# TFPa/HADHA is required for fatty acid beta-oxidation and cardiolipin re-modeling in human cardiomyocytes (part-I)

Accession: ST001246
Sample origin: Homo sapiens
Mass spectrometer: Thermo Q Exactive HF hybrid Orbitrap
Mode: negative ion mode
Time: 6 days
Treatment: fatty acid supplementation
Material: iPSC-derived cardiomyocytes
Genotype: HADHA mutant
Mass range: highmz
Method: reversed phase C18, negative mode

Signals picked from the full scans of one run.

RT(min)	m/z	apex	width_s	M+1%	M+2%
4.24	1711.004	1.7e4	2	-	-
4.25	1586.084	5.0e4	2	76	36
4.25	1608.063	4.8e4	3	119	-
4.25	1287.753	3.0e4	5	-	-
4.25	1277.714	9.0e4	3	68	57
4.25	1301.760	6.7e4	3	73	33
4.25	1304.733	2.6e4	3	67	28
4.25	1323.745	1.7e4	3	69	-
4.27	1288.756	2.0e4	5	-	-
4.27	1527.066	6.1e4	3	92	47
4.27	1678.048	1.8e4	5	-	-
4.28	1656.055	1.2e5	6	97	60
4.28	1207.763	2.8e4	4	-	-
4.28	1738.062	2.6e4	3	108	-
4.28	1700.048	1.7e4	3	-	-
4.29	1205.754	1.0e5	3	67	-
4.29	1564.054	6.4e4	2	-	-
4.29	1639.087	4.5e4	7	99	-
4.29	1584.060	3.7e4	2	-	-
4.29	1824.062	2.9e4	2	106	-
4.29	1827.042	2.6e4	4	97	-
4.29	1800.013	2.5e4	3	99	-
4.29	1714.014	2.4e4	7	-	-
4.29	1606.038	2.3e4	3	-	-
4.29	1681.070	1.9e4	3	-	-
4.29	1679.058	1.7e4	7	-	-
4.29	1846.058	1.6e4	2	-	-
4.30	1692.041	7.2e4	2	-	-
4.30	1563.050	6.6e4	2	-	-
4.30	1585.068	3.7e4	7	-	-
4.30	1554.085	2.1e4	2	-	-
4.30	1667.028	1.7e4	3	-	-
4.30	1670.061	9.4e4	2	-	-
4.30	1645.054	3.6e4	5	-	-
4.30	1607.047	2.8e4	6	-	-
4.30	1597.078	1.9e4	3	-	-
4.30	1775.040	1.5e4	2	86	81
4.31	1792.075	2.5e4	5	88	-
4.31	1620.045	2.0e4	2	-	-
4.31	1233.779	2.0e4	3	30	-
4.32	1231.769	6.5e4	3	75	-
4.32	1768.073	1.1e5	4	99	-
4.32	1850.074	2.6e4	5	97	-
4.32	1790.071	1.8e4	4	98	-
4.33	1708.091	5.8e4	2	96	-
4.33	1718.056	7.4e4	2	110	-
4.33	1853.052	3.9e4	3	75	56
4.33	1668.032	2.3e4	4	-	-
4.33	1880.079	2.0e4	2	72	54
4.33	1732.095	1.9e4	2	100	-
4.33	1589.064	6.0e4	4	101	-
4.33	1817.077	2.5e4	2	119	86
4.33	1803.032	2.3e4	5	-	-
4.33	1657.096	2.0e4	1	-	-
4.34	1574.100	8.9e4	2	92	52
4.34	1710.107	6.4e4	3	76	49
4.34	1876.093	5.1e4	3	108	65
4.34	1646.062	4.5e4	5	-	-
4.34	1524.085	4.3e4	2	76	41
4.34	1879.079	3.1e4	2	-	-
4.34	1601.113	2.6e4	2	-	-
4.34	1813.066	1.7e4	3	58	48
4.34	1870.073	1.7e4	3	113	72
4.34	1805.036	1.7e4	4	-	-
4.34	1902.076	1.6e4	2	-	-
4.34	1610.073	6.9e4	3	88	-
4.34	1765.050	6.8e4	4	135	-
4.34	1820.105	5.6e4	3	84	49
4.34	1827.079	5.4e4	4	-	-
4.34	1689.123	3.5e4	3	-	-
4.34	1802.021	2.5e4	7	-	-
4.34	1701.067	2.2e4	3	-	-
4.34	1606.131	2.2e4	2	88	32
4.34	1759.029	1.8e4	4	169	-
4.34	1847.052	1.8e4	5	143	-
4.34	1777.110	1.7e4	1	-	-
4.34	1908.075	1.6e4	2	89	-
4.35	1622.058	3.9e4	5	-	-
4.35	1523.080	1.7e4	2	-	-
4.36	1826.072	4.9e4	5	-	-
4.36	1829.059	2.5e4	5	-	-
4.36	1804.031	2.2e4	5	-	-
4.36	1571.034	1.9e4	3	96	-
4.36	1657.074	1.7e4	3	-	-
4.36	1636.088	1.2e5	4	95	50
4.36	1564.059	8.3e4	3	-	-
4.36	1828.078	3.2e4	3	-	-
4.36	1956.277	2.0e4	2	-	-
4.36	1621.051	4.1e4	4	-	-
4.36	1588.049	2.6e4	4	-	-
4.36	1556.109	2.5e4	3	65	-
4.36	1310.753	1.8e4	3	-	-
4.37	1339.735	4.8e4	3	-	-
4.37	1586.041	4.0e4	3	-	-
4.37	1355.758	3.6e4	3	-	-
4.37	1343.725	3.6e4	3	-	-
4.37	1777.059	3.4e4	1	-	-
4.37	1539.048	3.2e4	4	99	60
4.37	1283.702	3.2e4	4	68	-
4.37	1375.732	2.5e4	3	70	-
